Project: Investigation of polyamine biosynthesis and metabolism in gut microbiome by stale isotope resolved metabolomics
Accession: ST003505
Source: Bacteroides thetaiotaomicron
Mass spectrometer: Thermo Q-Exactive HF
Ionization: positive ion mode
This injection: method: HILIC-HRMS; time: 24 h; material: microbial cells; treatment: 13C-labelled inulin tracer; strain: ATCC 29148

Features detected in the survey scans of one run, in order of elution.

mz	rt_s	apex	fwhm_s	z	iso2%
132.0810	400	3.5e5	13	-	-
191.0817	400	2.9e5	16	-	-
145.0786	400	2.3e5	5	-	-
158.0603	400	2.0e5	15	-	-
409.1871	401	2.1e6	12	1	-
219.0766	401	1.1e6	17	1	-
155.0452	401	3.7e5	12	-	-
242.2843	401	2.8e5	32	-	-
218.0926	402	8.4e5	17	-	-
172.0718	402	6.8e5	13	-	-
130.0654	402	4.1e5	15	-	-
89.0715	402	3.4e5	41	-	-
391.2339	402	3.1e5	13	-	-
201.0661	402	2.4e5	13	-	-
203.0817	402	2.1e5	17	-	-
525.3399	402	1.1e6	16	1	-
270.1198	402	2.8e5	40	-	-
486.1819	402	2.2e5	14	-	-
206.0948	403	5.3e5	15	-	-
212.1395	404	6.6e5	14	-	-
203.1393	404	2.4e5	16	-	-
263.1736	405	1.2e6	15	2	-
119.0899	405	1.7e6	3	-	-
145.0787	405	3.9e5	13	-	-
426.1870	405	3.4e5	12	-	-
234.0875	406	2.9e5	15	-	-
186.0763	406	3.1e5	19	-	-
310.3105	407	7.9e5	57	-	-
237.0872	407	3.1e5	24	-	-
282.2793	407	2.4e5	19	-	-
204.0868	408	1.3e6	24	-	-
355.3684	408	1.2e6	56	-	-
139.0585	408	5.4e5	16	-	-
278.1237	408	2.5e5	25	-	-
222.0974	408	1.3e6	24	1	-
260.1243	408	1.0e6	47	-	-
205.2651	408	2.7e5	6	-	-
118.0815	410	3.4e5	11	-	-
185.1286	410	2.1e5	24	-	-
104.0711	411	2.2e6	22	-	-
199.0716	412	2.8e5	13	-	-
134.0814	412	3.0e5	16	-	-
192.0868	413	3.7e5	65	-	-
216.0981	414	1.3e6	13	-	-
130.1592	414	8.8e5	49	-	-
339.1765	414	4.9e5	19	-	-
223.6254	415	1.6e6	16	2	-
228.1163	415	4.6e5	54	-	-
130.0865	415	1.3e6	10	-	-
383.3997	415	9.6e5	46	-	-
205.0825	415	4.0e5	14	-	-
214.0910	416	4.5e5	56	-	-
446.2433	417	1.6e6	16	1	-
628.3128	417	2.5e5	15	-	-
279.1469	417	2.1e5	19	-	-
130.0864	417	1.5e6	4	-	-
171.1130	417	1.4e6	214	1	-
190.1075	417	9.4e5	146	-	-
277.1402	417	3.5e5	14	-	-
100.0511	417	3.3e5	11	-	-
362.7088	417	2.8e5	17	-	-
230.1137	418	1.6e6	43	-	-
259.1291	418	3.7e5	13	-	-
120.0659	418	2.0e5	37	-	-
338.3657	418	1.9e5	44	-	-
118.1593	419	6.0e5	5	-	-
118.0127	419	4.2e5	7	-	-
358.1722	420	6.2e5	25	-	-
117.9975	420	2.0e5	5	-	-
159.0766	421	1.0e6	15	-	-
227.1392	421	2.3e5	17	-	-
294.1814	421	6.6e5	16	-	-
571.2659	421	2.8e5	16	-	-
141.0660	422	2.3e5	15	-	-
119.0924	422	2.3e5	4	-	-
130.0865	424	2.4e6	5	-	-
327.1904	424	3.8e5	15	-	-
195.1130	424	2.2e5	19	-	-
180.1239	424	2.0e5	19	-	-
322.1875	426	5.9e5	15	-	-
455.2251	427	4.2e5	41	-	-
416.2871	427	3.9e5	17	1	-
542.7911	427	2.4e5	5	-	-
243.1090	427	1.1e6	36	-	-
274.0922	427	4.7e5	46	1	-
204.0981	427	4.1e5	39	-	-
227.6550	427	3.4e5	15	-	-
487.1787	427	2.4e5	8	-	-
334.1610	428	3.3e5	47	-	-
341.1570	428	2.8e5	27	-	-
610.2834	428	2.5e5	12	-	-
505.7310	428	2.0e5	24	2	-
112.0509	429	1.2e6	13	-	-
385.2560	429	2.0e5	12	-	-
456.4243	429	1.9e6	28	-	-
344.1343	429	5.4e5	29	-	-
245.0964	429	3.4e5	9	-	-
460.2338	430	6.8e5	14	-	-
230.6207	430	1.5e6	17	2	-
343.1614	430	1.2e6	23	-	-
118.0143	430	1.1e6	3	-	-
118.1604	430	1.0e6	7	-	-
117.9981	430	6.2e5	5	-	-
356.2181	430	5.6e5	20	1	-
371.2290	430	5.5e5	13	-	-
331.2340	430	4.3e5	20	-	-
118.1761	430	3.9e5	4	-	-
118.1746	430	3.8e5	6	-	-
202.0824	430	3.5e5	13	-	-
193.1317	431	2.4e5	17	-	-
411.2352	431	2.2e5	15	-	-
304.1504	432	5.3e5	61	-	-
200.1759	433	2.0e5	12	-	-
286.1399	433	1.2e6	63	-	-
170.0925	433	1.2e6	18	1	-
117.0744	433	1.1e6	10	-	-
117.7161	433	4.4e5	8	-	-
145.0974	433	3.4e5	29	-	-
318.1661	433	3.3e5	47	-	-
359.2401	433	2.6e5	23	-	-
427.3896	433	2.0e5	21	-	-
457.4268	434	3.3e5	21	-	-
454.3024	434	2.7e5	12	-	-
196.0638	434	2.5e5	13	-	-
246.1814	434	2.2e5	16	-	-
117.9981	435	4.1e5	4	-	-
118.4585	435	4.0e5	7	-	-
118.0914	436	1.5e6	19	-	-
485.3084	436	7.0e5	15	1	-
118.0799	436	6.9e5	14	-	-
118.0942	436	6.0e5	11	-	-
473.3084	436	5.0e5	17	1	-
243.6597	436	2.0e5	19	-	-
118.1604	436	7.2e5	7	-	-
118.0147	438	5.6e5	8	-	-
119.0930	439	2.5e5	4	-	-
285.1559	439	2.1e5	17	-	-
243.1579	439	7.5e5	19	-	-
198.1239	439	4.4e5	21	-	-
130.1593	440	9.1e5	18	-	-
121.0877	440	6.4e5	6	-	-
118.1745	440	2.6e5	3	-	-
553.2618	441	3.9e5	24	-	-
200.1031	441	2.2e5	21	-	-
522.2198	441	1.9e5	24	-	-
467.4209	442	3.1e5	11	-	-
104.0711	442	1.7e6	16	1	-
121.0876	442	1.0e6	3	-	-
351.1738	442	3.9e5	11	2	-
250.1533	442	3.9e5	12	2	-
269.1357	443	1.4e6	11	1	-
249.1453	443	6.7e5	24	-	-
84.0814	443	5.6e5	18	-	-
145.0609	443	2.6e5	11	-	-
152.0610	443	2.5e5	9	-	-
144.6053	443	5.0e5	18	-	-
317.1457	443	2.2e5	27	-	-
117.0680	445	3.4e5	5	-	-
130.6023	445	2.6e5	20	-	-
260.1970	445	2.3e6	23	-	-
182.0926	445	7.1e5	16	1	-
281.1358	445	5.2e5	10	-	-
163.0714	445	4.0e5	39	-	-
245.1610	445	3.4e5	14	-	-
144.1384	445	3.2e5	17	-	-
136.1065	445	2.1e5	14	-	-
153.0541	446	4.6e5	12	-	-
118.0827	446	4.4e5	4	-	-
489.3915	446	2.1e5	8	-	-
304.1868	446	2.0e5	13	-	-
153.0602	447	1.4e6	12	-	-
215.1363	447	4.8e5	15	-	-
70.0658	448	1.9e6	5	-	-
289.2068	448	5.7e5	21	-	-
261.2004	448	4.1e5	22	-	-
303.1062	448	3.0e5	11	-	-
255.1201	448	2.1e5	12	-	-
277.1345	448	2.3e5	7	-	-
116.0658	449	1.1e6	6	-	-
116.0785	449	4.3e5	4	-	-
214.6346	449	2.5e6	12	-	-
332.1929	449	2.0e5	18	-	-
174.0389	450	3.9e5	13	-	-
116.1420	451	1.9e6	3	1	-
116.0649	452	1.6e6	12	-	-
116.1430	452	7.5e5	3	1	-
115.9845	452	3.6e5	2	-	-
217.0821	452	1.9e5	38	-	-
59.0612	452	1.6e6	19	-	-
166.0725	452	9.9e5	12	1	-
198.0892	452	7.6e5	16	-	-
127.1232	453	1.0e6	13	1	-
181.0973	453	9.2e5	13	1	-
344.1818	453	4.4e5	32	1	-
287.1433	453	2.2e5	31	-	-
428.2620	453	1.1e6	16	1	-
270.6300	453	4.3e5	14	2	-
488.2353	453	2.8e5	38	-	-
115.9836	454	7.3e5	3	-	-
59.0612	455	1.3e6	4	-	-
337.1607	456	2.4e5	17	-	-
309.1479	457	2.7e5	18	-	-
304.8729	457	2.4e5	6	-	-
116.0659	459	2.5e6	9	-	-
116.0603	459	3.6e5	13	-	-
469.7144	459	2.9e5	11	-	-
394.2227	459	2.0e5	14	-	-
451.3896	459	1.9e5	11	-	-
115.9841	459	7.0e5	5	-	-
116.1566	459	6.8e5	3	-	-
229.0932	460	2.0e5	12	-	-
115.7099	460	6.9e5	5	3	-
309.6660	460	6.8e5	14	2	-
116.4333	460	6.3e5	5	-	-
117.1389	460	3.6e5	14	-	-
117.0681	461	1.6e6	16	1	-
120.0844	461	6.4e5	17	-	-
618.3249	461	5.9e5	16	1	-
217.1185	461	3.1e5	15	-	-
391.1824	461	2.1e5	9	-	-
114.0552	462	4.5e5	19	-	-
354.2025	462	3.2e5	17	-	-
116.0669	463	2.3e6	9	-	-
131.1626	463	4.3e5	19	-	-
116.1581	463	4.9e5	6	-	-
304.8686	463	3.0e5	5	-	-
115.9851	465	4.8e5	6	-	-
116.0602	465	2.9e5	5	-	-
116.0572	465	2.3e5	19	-	-
141.1135	465	2.1e5	8	-	-
327.1584	465	7.4e5	20	-	-
116.0819	465	3.5e5	12	-	-
202.0824	465	2.4e5	10	-	-
116.0774	466	1.1e6	12	-	-
245.1245	466	1.1e6	16	1	-
182.0706	466	2.7e5	9	-	-
226.1551	466	2.2e5	10	-	-
116.1429	467	1.6e6	3	-	-
116.0007	467	1.5e6	5	-	-
116.0800	467	5.3e5	9	-	-
59.0612	467	1.8e6	9	1	-
234.1085	467	4.6e5	29	-	-
264.1632	467	4.2e5	17	-	-
304.8740	467	2.7e5	5	-	-
582.3249	468	3.0e5	12	1	-
529.3175	468	2.0e5	15	-	-
116.1583	469	5.6e5	2	-	-
140.0343	469	2.5e5	17	-	-
306.6768	469	2.1e5	14	-	-
188.1213	469	2.0e5	15	-	-
115.9845	470	6.5e5	3	-	-
528.3141	470	6.2e5	14	-	-
556.3203	470	4.4e5	14	-	-
182.0719	470	4.3e5	13	-	-
279.1663	470	4.1e5	15	-	-
134.0602	470	4.1e5	18	-	-
527.3190	470	3.3e5	14	-	-
264.6605	470	3.3e5	9	-	-
375.2352	470	3.0e5	27	-	-
91.0548	470	2.9e5	14	-	-
188.0353	470	2.9e5	16	-	-
291.6660	470	2.3e5	12	-	-
305.1345	470	5.5e5	11	-	-
147.0442	470	4.9e5	13	-	-
206.1025	470	4.7e5	20	-	-
219.1341	470	3.7e5	14	-	-
137.0792	470	3.2e5	15	-	-
363.1549	470	2.8e5	9	-	-
501.5770	470	1.9e5	6	-	-
183.0788	472	2.1e5	9	-	-
104.0711	473	2.1e6	11	-	-
278.6638	473	1.5e6	16	-	-
123.0443	473	1.0e6	15	-	-
194.0449	473	9.5e5	22	1	-
519.4159	473	7.0e5	13	1	-
116.1417	473	5.4e5	5	-	-
119.0494	473	5.1e5	11	-	-
149.0269	473	3.1e5	14	-	-
165.0659	473	2.4e5	19	-	-
154.0976	473	2.0e5	15	-	-
318.2221	475	3.0e5	20	-	-
104.0710	475	2.0e6	3	-	-
143.0816	475	6.6e5	19	-	-
357.2133	475	2.7e5	29	-	-
385.2193	475	2.6e5	13	-	-
284.0990	476	8.9e5	14	1	-
307.6576	476	8.7e5	16	-	-
159.1129	476	3.4e5	15	-	-
201.0871	476	2.1e5	17	-	-
168.0492	477	6.0e5	16	-	-
343.2340	477	4.1e5	16	1	-
173.1161	477	2.7e5	18	-	-
199.0827	478	8.6e5	23	-	-
176.0919	478	2.9e5	21	-	-
317.2185	479	1.9e6	22	-	-
294.1814	479	1.9e6	15	1	-
114.0917	479	1.1e6	39	-	-
172.1207	479	4.4e5	19	-	-
162.1043	479	2.3e5	7	-	-
247.6580	479	2.1e5	12	-	-
306.1594	479	4.9e5	12	1	50
162.1196	479	2.7e5	18	-	-
134.0814	480	1.5e6	28	-	-
419.2145	480	3.6e5	11	-	-
278.1531	480	3.4e5	13	-	-
346.2282	480	2.5e5	4	-	-
428.2110	480	2.2e5	19	2	-
257.1427	480	2.1e5	15	-	-
189.0871	481	9.2e5	26	-	-
193.0645	481	2.3e5	16	-	-
388.2554	481	2.3e5	28	-	-
384.1879	481	2.2e5	17	-	-
164.1165	483	2.5e5	12	-	-
241.1548	483	2.2e5	51	-	-
163.1096	483	2.1e5	13	-	-
59.0612	484	1.7e6	9	-	-
214.1016	484	3.1e5	21	-	-
152.0568	484	2.8e5	6	-	-
148.0969	484	1.4e6	18	1	-
145.0973	484	1.0e6	14	1	-
342.1773	484	9.1e5	18	2	-
147.0224	484	7.9e5	16	-	-
370.1723	484	2.4e5	16	-	-
193.0821	484	2.1e5	19	-	-
322.1875	485	2.3e6	14	1	-
194.0848	485	2.0e6	208	-	-
160.1334	485	1.9e6	14	1	-
289.2068	486	6.2e5	15	-	-
283.1220	486	2.1e5	17	-	-
214.1188	486	5.4e5	15	-	-
59.0612	487	1.8e6	7	-	-
132.1021	487	1.6e6	3	-	-
277.6562	487	5.3e5	15	-	-
199.1317	487	2.1e5	19	-	-
206.0484	487	2.1e5	18	-	-
146.1177	489	2.3e6	15	1	-
249.1453	489	6.7e5	21	-	-
124.0396	489	4.8e5	13	-	-
361.1720	489	3.3e5	64	-	-
264.1079	489	2.3e5	23	-	-
247.1291	489	2.0e6	18	1	-
282.1185	489	1.5e6	21	-	-
229.1186	490	4.1e5	20	-	-
418.1949	490	2.5e5	13	-	-
371.2041	490	2.0e5	16	-	-
347.2290	490	8.2e5	26	1	-
224.1283	490	8.1e5	812	1	-
202.1803	491	2.7e5	23	-	-
417.1917	492	1.1e6	13	-	-
144.1021	492	7.2e5	15	-	-
197.0898	492	6.1e5	15	-	-
333.1910	492	2.0e5	16	-	-
427.2303	492	5.5e5	15	1	-
133.0610	492	5.5e5	24	-	-
356.3719	492	3.0e5	89	-	-
129.1025	492	2.2e5	22	-	-
334.1797	492	2.1e5	16	-	-
112.0761	493	3.7e5	19	-	-
229.0934	493	2.4e5	10	-	-
175.0996	494	2.8e5	10	-	-
59.0612	494	1.9e6	6	-	-
176.1051	494	2.8e5	17	-	-
313.1746	495	2.0e6	16	2	-
175.1150	495	2.9e5	15	-	-
331.2089	495	2.4e5	13	-	-
175.2394	495	2.4e5	8	-	-
427.7323	496	2.1e5	11	-	-
323.1609	496	1.9e5	15	-	-
318.1773	497	2.0e5	13	-	-
86.0971	497	2.0e5	6	-	-
132.1021	497	1.3e6	4	-	-
114.0666	497	2.8e5	5	-	-
640.2934	497	2.2e5	14	2	-
166.0865	498	4.8e5	7	-	-
150.0585	498	3.2e5	5	-	-
137.5975	498	3.1e5	14	-	-
290.1713	498	3.6e5	14	1	-
441.4053	498	3.4e5	32	-	-
141.1136	498	2.4e5	6	-	-
402.2463	498	2.2e5	22	-	-
299.1716	499	6.3e5	15	-	-
489.3034	499	1.9e5	14	-	-
193.6237	500	4.2e5	14	2	-
147.1130	500	2.1e5	16	-	-
386.2400	501	9.5e5	16	-	-
440.7396	501	6.0e5	15	-	-
123.5945	501	5.1e5	14	-	-
300.1669	501	3.6e5	15	-	-
389.2395	501	2.1e5	27	-	-
231.1454	501	2.0e5	15	-	-
385.1291	501	4.4e5	15	-	-
226.0798	503	2.3e5	20	-	-
440.2382	503	1.2e6	18	-	-
334.1613	503	1.9e5	25	-	-
211.1079	504	3.3e5	18	1	-
345.2247	505	1.5e6	16	1	-
59.0612	506	1.9e6	13	1	-
204.0981	506	1.1e6	19	-	-
102.0554	506	3.5e5	7	-	-
114.0917	507	9.1e5	6	-	-
